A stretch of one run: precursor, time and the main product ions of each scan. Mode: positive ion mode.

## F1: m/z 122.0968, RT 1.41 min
106.0721   13
105.0700   100
105.0420   9
103.0537   63
95.0506   7
91.0534   8
81.9394   7
80.0574   7
79.0536   43
77.0380   31

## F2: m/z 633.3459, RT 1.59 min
513.3036   22
504.2733   12
384.1266   14
354.2051   14
311.0759   12
302.1669   16
293.1879   16
245.1293   24
244.1292   100
209.1288   11

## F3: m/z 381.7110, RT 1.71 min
252.0715   22
240.1356   13
239.1488   12
239.1143   9
215.1386   28
137.0776   12
136.0749   100
129.1018   20
119.0491   11
91.0558   11

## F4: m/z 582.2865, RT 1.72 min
455.2308   39
454.2314   100
414.2364   20
251.1475   20
244.1306   19
226.1149   29
198.1241   29
187.1111   35
127.0880   35
87.0639   20

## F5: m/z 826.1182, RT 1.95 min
623.0350   11
622.0289   100
205.0972   14
203.0517   4
188.0704   41

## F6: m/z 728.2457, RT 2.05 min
679.7675   59
521.1573   31
374.1033   32
277.1026   30
262.1052   100
245.0739   50
245.0573   32
205.0977   30
147.0732   46
146.0264   36

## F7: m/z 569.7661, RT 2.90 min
569.7676   37
561.7585   39
561.2537   61
526.2622   20
525.7573   78
525.2611   100
475.7274   21
441.7213   19
441.2165   37
86.0947   32

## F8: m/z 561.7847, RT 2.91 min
502.2636   11
431.2187   9
430.7168   14
263.1348   14
245.1283   22
235.1439   73
230.1146   16
217.1333   60
136.0755   100
120.0808   13

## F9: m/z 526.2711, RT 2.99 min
399.2038   27
389.1650   13
371.1557   13
361.1777   19
353.1507   15
343.1645   13
245.1278   14
229.1537   100
217.1352   19
120.0818   14

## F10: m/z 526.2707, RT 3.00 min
399.2047   25
371.1588   42
361.1770   17
343.1656   20
341.1472   20
313.1570   23
245.1288   39
229.1556   100
217.1348   31
155.0803   23

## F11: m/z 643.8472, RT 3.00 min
584.3276   17
583.3222   37
455.2634   20
344.1820   100
342.1837   21
307.1644   17
279.1705   17
227.1020   30
216.1218   13
199.1071   26

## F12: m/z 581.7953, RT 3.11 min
581.7929   100
573.7850   19
533.2618   20
532.7607   37
532.2664   64
524.2459   19
509.7677   15
482.7231   26
396.2130   19
171.1497   22

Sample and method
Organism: Enterococcus faecium
Mass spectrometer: maXis
Study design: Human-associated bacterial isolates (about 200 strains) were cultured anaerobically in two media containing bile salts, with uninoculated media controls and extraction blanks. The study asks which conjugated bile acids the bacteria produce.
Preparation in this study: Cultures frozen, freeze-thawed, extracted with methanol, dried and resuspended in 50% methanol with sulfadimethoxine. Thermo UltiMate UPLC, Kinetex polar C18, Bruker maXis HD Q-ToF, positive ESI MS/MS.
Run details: strain: Enterococcus faecium ERV99; medium: reinforced clostridial medium with bile salts; method: polar C18 reverse phase, positive ESI, maXis Q-ToF; time: 72 h anaerobic incubation; extract: methanol; material: bacterial culture
Dataset: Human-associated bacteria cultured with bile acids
